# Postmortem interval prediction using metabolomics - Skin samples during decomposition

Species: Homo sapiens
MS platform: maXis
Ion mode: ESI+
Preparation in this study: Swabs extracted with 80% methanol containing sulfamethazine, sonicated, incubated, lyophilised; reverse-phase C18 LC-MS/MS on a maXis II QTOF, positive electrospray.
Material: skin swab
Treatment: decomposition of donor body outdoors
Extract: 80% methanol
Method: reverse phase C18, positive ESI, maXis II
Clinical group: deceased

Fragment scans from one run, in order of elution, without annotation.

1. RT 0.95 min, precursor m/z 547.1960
122.132	5
156.022	5
219.178	5
233.075	37
234.058	16
236.185	5
240.126	11
253.026	10
261.118	11
269.018	10
271.038	8
289.143	7
299.171	5
337.005	15
337.107	100
338.088	28
338.113	25
343.115	6
347.991	5
402.002	12
450.140	5
532.764	5

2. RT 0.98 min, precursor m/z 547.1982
115.911	4
150.065	7
211.003	10
215.002	8
233.075	10
234.022	12
234.076	9
235.013	5
243.050	4
274.098	13
285.746	4
291.997	11
337.045	10
337.100	100
338.080	10
338.104	24
339.113	8
344.792	5
347.027	5
362.025	5
365.115	10
488.176	9

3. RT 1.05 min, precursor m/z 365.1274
121.135	35
134.938	35
233.089	100
270.700	37
328.085	78
360.258	86

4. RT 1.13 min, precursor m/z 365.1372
183.095	48
327.099	100
339.185	90
348.098	45

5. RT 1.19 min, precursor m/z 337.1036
247.010	2
288.305	2
290.712	2
320.834	2
333.858	2
337.100	100

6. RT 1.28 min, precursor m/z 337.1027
185.185	3
337.102	100

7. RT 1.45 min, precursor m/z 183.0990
110.006	4
165.082	10
177.956	10
183.098	100

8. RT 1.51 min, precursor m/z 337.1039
195.924	100
215.131	100
276.857	72

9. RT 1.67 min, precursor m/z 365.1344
78.871	22
80.922	22
180.224	22
217.983	22
281.059	22
315.662	22
331.160	100
339.197	60

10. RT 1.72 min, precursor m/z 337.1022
135.946	2
217.266	2
251.871	2
331.221	5
334.971	3
337.101	100

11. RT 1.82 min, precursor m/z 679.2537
152.988	3
287.264	3
317.059	7
337.048	8
337.103	45
338.109	20
364.023	8
365.040	5
365.133	100
366.146	27
367.131	8
368.331	2
373.151	6
392.060	3
394.126	8
419.061	7
430.908	6
435.097	6
435.736	3
474.581	3

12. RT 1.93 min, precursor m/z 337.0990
218.083	100
243.053	100
252.060	75
295.061	65
331.220	25

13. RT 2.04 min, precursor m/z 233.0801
143.127	5
233.082	100

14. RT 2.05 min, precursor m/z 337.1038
300.882	3
337.105	100

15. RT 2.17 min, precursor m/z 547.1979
216.872	4
228.059	3
233.079	21
234.079	13
247.042	10
251.091	6
262.110	7
284.179	6
337.041	11
337.102	100
337.144	7
337.300	4
338.109	22
339.119	11
340.069	2
359.183	6
395.071	6
533.909	7

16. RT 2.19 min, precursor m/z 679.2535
157.085	10
185.087	8
223.014	8
251.091	8
273.116	7
323.087	9
337.043	10
337.101	60
338.031	9
338.105	42
339.158	9
343.083	8
347.079	11
365.137	100
366.046	7
366.096	10
366.140	17
366.944	7
367.140	8
464.179	7
478.016	6
530.999	6

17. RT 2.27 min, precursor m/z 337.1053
132.947	27
136.072	100
149.044	63
183.204	25
190.065	31
217.961	61
253.021	58
289.157	48
318.185	68

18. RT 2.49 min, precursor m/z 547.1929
149.052	13
201.101	9
229.124	19
232.891	14
233.069	12
233.086	18
251.158	9
282.135	12
284.030	9
291.108	9
312.134	11
317.132	18
318.152	17
322.148	17
337.104	100
338.112	17
339.084	11
365.128	15
408.058	10
443.174	10
526.911	11
545.314	10

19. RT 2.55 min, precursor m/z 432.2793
116.046	7
117.093	11
133.082	40
135.084	8
139.043	10
222.108	9
223.134	9
239.096	8
239.161	8
261.102	18
265.111	11
265.167	11
315.195	11
372.232	12
401.129	8
414.249	11
415.248	100
416.210	19
416.265	36
417.252	18
430.193	8
432.274	83

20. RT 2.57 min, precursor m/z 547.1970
134.047	10
233.081	38
243.161	12
266.130	11
267.032	12
277.108	8
280.151	8
292.278	3
292.839	4
295.046	9
299.744	3
305.095	6
314.090	15
317.128	7
321.129	5
337.029	7
337.102	100
338.107	12
345.160	4
346.094	5
512.150	7
545.233	8

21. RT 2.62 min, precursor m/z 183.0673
95.052	58
109.108	34
115.980	48
123.042	100
155.062	48
165.095	44
173.084	40

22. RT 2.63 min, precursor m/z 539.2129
150.049	21
163.079	100
167.075	34
175.074	24
189.097	29
207.069	20
207.100	22
208.107	27
211.103	20
237.064	21
249.088	23
334.027	22
337.067	20
337.107	38
347.126	25
347.158	46
355.192	24
359.157	24
365.120	48
366.124	24
404.048	25
458.189	24

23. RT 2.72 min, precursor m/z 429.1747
114.089	11
133.046	18
159.077	12
172.079	11
177.044	11
179.053	26
181.028	12
189.069	13
201.086	34
205.087	11
207.106	24
219.036	17
219.107	18
221.126	12
223.140	17
233.116	51
251.056	18
251.094	24
251.129	100
252.136	11
267.155	14
413.216	15

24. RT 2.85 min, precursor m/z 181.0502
95.056	7
110.034	6
125.058	8
181.047	100

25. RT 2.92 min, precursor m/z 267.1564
99.049	1
113.066	1
119.879	1
141.063	1
159.089	1
171.117	1
173.092	1
189.052	1
189.126	1
191.071	1
217.065	1
219.103	1
248.102	1
249.053	1
249.111	5
249.156	2
250.166	1
251.123	3
251.962	1
254.082	1
265.168	1
267.156	100

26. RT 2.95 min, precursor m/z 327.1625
121.103	10
127.116	9
131.035	12
131.050	12
133.063	21
137.062	44
162.065	13
163.074	37
181.058	11
202.104	15
203.103	19
263.113	9
265.184	9
291.156	12
295.113	43
296.141	10
297.143	12
300.022	10
309.223	9
325.153	18
325.349	11
327.163	100

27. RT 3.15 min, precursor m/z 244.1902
93.070	23
97.057	18
100.079	20
105.071	29
121.111	18
130.088	100
142.122	15
151.840	8
165.129	18
167.102	20
183.047	19
183.131	22
184.142	74
189.093	15
191.112	14
197.112	15
200.825	7
203.027	14
226.145	24
227.060	19
227.126	16
236.099	26

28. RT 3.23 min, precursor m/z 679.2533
91.061	5
127.064	3
137.069	5
139.077	3
193.101	4
209.095	4
221.016	4
253.110	5
307.151	4
335.161	4
337.098	47
338.061	6
338.106	10
341.179	3
351.103	3
363.200	3
365.070	7
365.140	100
366.072	3
366.126	16
367.141	6
367.204	9

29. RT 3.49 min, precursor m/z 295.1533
111.074	12
121.105	9
125.058	12
155.084	10
163.081	25
175.806	9
179.129	15
191.074	7
198.138	14
215.112	10
221.068	13
223.084	4
259.140	13
259.168	10
276.170	10
276.206	7
277.186	20
277.269	5
278.190	10
279.100	6
293.207	12
295.149	100

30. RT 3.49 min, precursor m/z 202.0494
105.037	19
107.088	26
111.081	30
141.095	33
149.099	27
150.088	21
152.981	7
159.069	16
177.978	6
183.136	18
202.046	100

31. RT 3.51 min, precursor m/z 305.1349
108.879	9
146.088	11
163.105	14
175.093	9
184.134	13
191.098	7
250.179	10
251.196	9
257.094	12
259.111	7
263.153	8
269.181	6
275.030	8
277.095	6
285.144	7
286.102	7
287.144	11
288.220	11
289.152	11
303.172	9
303.198	9
305.138	100

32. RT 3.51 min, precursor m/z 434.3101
107.056	22
181.059	22
226.108	19
229.146	34
230.151	19
232.241	20
233.026	19
233.077	100
234.072	19
235.100	23
238.077	17
278.131	18
302.200	34
320.168	28
320.212	42
335.143	20
363.169	19
399.200	26
400.263	20
417.181	30
418.233	31
432.275	19

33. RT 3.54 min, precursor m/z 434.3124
125.094	13
161.060	14
161.098	14
170.970	17
177.060	13
183.045	16
193.087	22
219.163	15
249.123	16
253.070	22
253.107	13
261.097	14
267.155	13
308.205	13
320.195	28
324.121	23
350.145	13
356.171	19
415.169	14
415.240	17
432.280	25
434.306	100

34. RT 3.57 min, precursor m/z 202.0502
90.950	21
113.085	15
143.860	5
155.141	8
176.986	15
183.178	12
202.054	100

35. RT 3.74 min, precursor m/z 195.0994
89.060	8
121.027	7
125.058	6
159.107	6
160.112	9
163.043	7
176.100	6
179.198	2
185.023	4
195.098	100

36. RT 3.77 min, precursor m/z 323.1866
137.053	41
154.097	32
157.047	41
161.098	61
178.084	51
189.126	40
204.138	35
208.133	42
246.989	35
258.138	49
259.175	45
262.162	37
288.134	38
305.081	36
305.166	42
306.207	100
307.117	69
307.185	33
307.218	52
308.137	42
321.139	46
323.183	52

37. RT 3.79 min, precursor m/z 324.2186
121.071	11
135.115	13
177.082	12
195.080	13
205.161	14
210.133	10
211.054	17
225.079	13
228.062	10
239.097	12
249.157	12
277.149	15
283.276	14
287.068	19
289.151	13
291.194	12
296.221	11
305.159	10
306.200	13
307.125	22
307.202	17
324.219	100

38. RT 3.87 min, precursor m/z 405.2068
129.094	10
163.070	12
175.095	11
183.113	13
189.119	13
213.109	49
214.092	14
215.062	16
217.098	22
231.125	47
237.130	11
246.149	24
317.088	11
317.177	14
327.205	13
367.190	10
387.204	100
388.191	26
388.234	11
403.170	12
403.205	17
403.266	20

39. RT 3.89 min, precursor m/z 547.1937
109.105	6
154.093	8
155.983	7
165.077	8
204.100	7
229.140	7
233.080	29
245.025	6
247.132	7
329.143	8
329.193	7
337.103	100
338.035	8
338.107	50
340.116	7
371.177	7
385.148	8
513.213	8
513.290	6
529.307	8
544.344	10
545.313	8

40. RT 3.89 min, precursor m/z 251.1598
97.070	11
125.094	15
126.997	11
133.083	19
137.071	4
175.079	21
190.118	14
191.120	9
195.112	5
206.057	9
216.017	10
217.096	14
217.151	14
220.123	5
225.032	21
229.055	15
230.086	11
233.122	12
233.161	9
234.154	15
249.190	7
251.161	100

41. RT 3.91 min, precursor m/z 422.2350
115.076	53
125.104	63
167.073	88
178.089	48
183.088	52
190.049	50
199.105	45
216.116	40
225.033	42
229.143	83
245.043	40
245.137	74
251.080	40
283.164	43
291.026	50
293.217	71
315.199	49
369.211	56
370.262	54
385.216	99
387.206	100
403.220	53

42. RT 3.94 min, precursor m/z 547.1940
163.082	5
196.106	6
233.055	6
233.068	8
247.049	6
251.155	7
261.110	12
298.145	7
307.152	6
335.186	7
337.104	100
338.028	7
338.107	16
339.135	6
367.249	5
377.080	5
441.717	6
485.317	6
494.295	6
531.306	6
544.341	7
545.191	8

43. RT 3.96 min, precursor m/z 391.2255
155.082	59
159.113	59
162.052	61
169.066	56
177.043	59
183.077	59
185.118	82
201.038	71
203.131	71
215.109	62
245.138	97
259.169	55
269.140	72
281.078	65
337.217	58
345.160	73
355.177	76
357.224	56
373.229	72
389.119	62
389.223	71
389.261	100

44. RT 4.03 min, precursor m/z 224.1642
107.086	6
121.091	4
125.071	4
125.098	20
126.067	5
134.017	4
134.061	13
134.097	43
135.103	5
143.031	6
143.080	11
143.104	31
144.098	6
144.118	6
159.067	3
172.098	4
188.134	12
205.087	4
206.150	20
207.158	7
221.022	4
224.161	100

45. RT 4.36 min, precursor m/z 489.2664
121.106	26
163.116	19
181.120	34
191.094	16
193.127	14
227.084	24
227.130	81
233.082	24
240.073	15
243.010	21
245.142	100
251.124	20
261.101	21
279.151	16
283.169	33
293.190	15
295.160	23
302.174	17
347.164	16
437.215	20
471.257	82
487.268	21

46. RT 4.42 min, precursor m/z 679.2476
92.058	5
165.077	5
208.054	4
287.164	4
293.058	4
311.220	4
333.202	6
335.227	5
337.107	69
338.110	12
339.111	5
351.172	6
353.212	5
365.032	5
365.137	100
365.206	5
366.139	19
367.219	5
421.176	5
504.128	4
676.419	5
677.323	7

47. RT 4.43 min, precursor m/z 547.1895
135.089	6
160.103	7
167.070	7
168.067	5
169.088	5
233.075	10
234.138	5
261.080	5
307.246	7
308.154	5
312.204	5
321.180	6
337.026	7
337.104	100
338.080	15
338.112	18
405.125	5
405.263	5
477.271	6
511.290	6
528.272	7
545.299	9

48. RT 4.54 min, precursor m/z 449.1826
99.071	17
140.104	16
152.057	19
158.110	19
168.101	16
175.114	16
181.043	19
207.085	16
227.131	20
237.110	17
241.154	17
243.112	22
245.138	24
255.165	16
261.151	17
327.224	18
329.176	20
411.229	15
413.235	14
447.226	14
447.313	14
449.181	100

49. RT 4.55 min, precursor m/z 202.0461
95.088	11
114.925	4
135.857	4
158.123	4
174.046	13
183.067	11
197.031	9
202.049	100

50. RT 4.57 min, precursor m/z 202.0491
114.026	13
154.966	12
155.108	15
177.952	15
181.027	21
202.050	100

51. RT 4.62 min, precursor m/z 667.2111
167.105	6
213.120	4
273.161	4
323.207	4
337.056	8
337.104	57
338.102	17
339.087	4
351.177	4
351.227	5
353.043	12
353.098	100
354.041	5
354.097	31
354.215	5
381.196	4
413.126	5
609.249	5
610.267	4
665.304	4
665.387	6
665.420	5

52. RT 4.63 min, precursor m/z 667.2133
175.051	26
215.160	20
225.074	19
229.167	19
237.159	25
275.041	21
309.171	18
325.199	23
337.099	57
337.176	20
338.101	20
351.220	24
353.103	100
353.235	27
354.067	48
354.118	31
369.171	28
397.143	23
530.215	18
609.276	18
664.365	21
665.309	23

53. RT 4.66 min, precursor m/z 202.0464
99.084	14
106.046	14
133.104	11
160.979	4
183.101	32
185.081	12
198.125	4
202.049	100

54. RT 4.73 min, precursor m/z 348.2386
83.035	21
105.036	20
127.094	19
143.106	17
149.035	46
149.058	100
167.108	17
181.047	59
190.100	20
208.090	19
213.113	25
213.147	19
227.032	17
267.173	28
291.203	21
311.202	18
313.179	56
314.235	20
315.179	18
329.194	17
330.207	21
332.207	19

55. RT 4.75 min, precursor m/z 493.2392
95.010	7
126.089	6
161.082	5
189.115	5
227.110	5
229.078	5
234.161	5
251.127	5
269.107	6
285.057	9
294.132	6
320.249	6
326.156	5
337.102	5
393.271	7
459.250	7
473.351	8
475.278	9
477.222	7
491.260	10
491.348	7
493.241	100

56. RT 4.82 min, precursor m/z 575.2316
123.118	8
153.135	7
183.101	7
227.126	16
243.089	7
245.146	7
261.109	63
262.115	9
277.181	7
303.085	6
330.190	8
331.197	6
337.104	100
337.206	9
338.119	9
365.128	42
366.148	8
369.194	6
387.209	6
541.305	7
556.359	6
573.326	7

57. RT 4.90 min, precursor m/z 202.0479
123.122	84
162.123	82
173.105	100
197.994	19

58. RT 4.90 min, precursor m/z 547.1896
115.959	6
199.091	6
201.158	5
233.080	13
261.087	5
285.137	6
307.101	5
325.186	6
337.037	16
337.100	100
338.111	17
339.113	7
344.391	5
365.234	5
369.246	8
492.328	5
531.299	6
532.022	5
544.290	6
544.368	7
545.276	9
545.332	14

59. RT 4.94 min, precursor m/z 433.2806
97.069	5
97.103	4
109.104	8
137.046	32
147.082	4
164.072	4
165.095	4
168.090	5
169.091	6
189.112	6
243.187	5
275.122	5
278.209	4
283.094	5
297.150	6
350.287	5
381.276	5
415.083	4
415.223	8
415.288	15
416.273	9
433.277	100

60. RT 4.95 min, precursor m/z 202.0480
147.900	5
200.211	10
202.049	100

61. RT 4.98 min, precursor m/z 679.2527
111.091	6
137.092	4
211.102	4
257.189	4
291.152	4
311.140	5
337.102	56
338.048	6
338.097	10
351.187	6
357.163	5
365.134	100
366.140	32
367.132	6
367.177	5
393.232	5
442.267	4
453.252	7
492.259	4
529.298	4
535.266	4
677.383	13

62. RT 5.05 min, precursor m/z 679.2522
121.103	3
123.081	4
179.067	3
189.121	5
248.094	3
295.213	3
333.205	3
335.201	4
337.070	12
337.102	51
338.111	7
363.215	5
364.201	4
365.136	100
366.129	9
367.211	3
380.228	3
433.254	3
519.290	3
553.391	3
628.318	3
677.367	6

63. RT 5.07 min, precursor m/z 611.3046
93.066	7
189.110	8
215.130	8
236.127	8
249.164	8
262.095	13
315.193	7
315.270	7
336.176	7
338.103	8
365.097	11
365.130	24
365.237	7
369.195	7
423.200	12
437.224	11
443.210	12
608.307	7
609.269	13
609.304	15
609.355	9
611.296	100
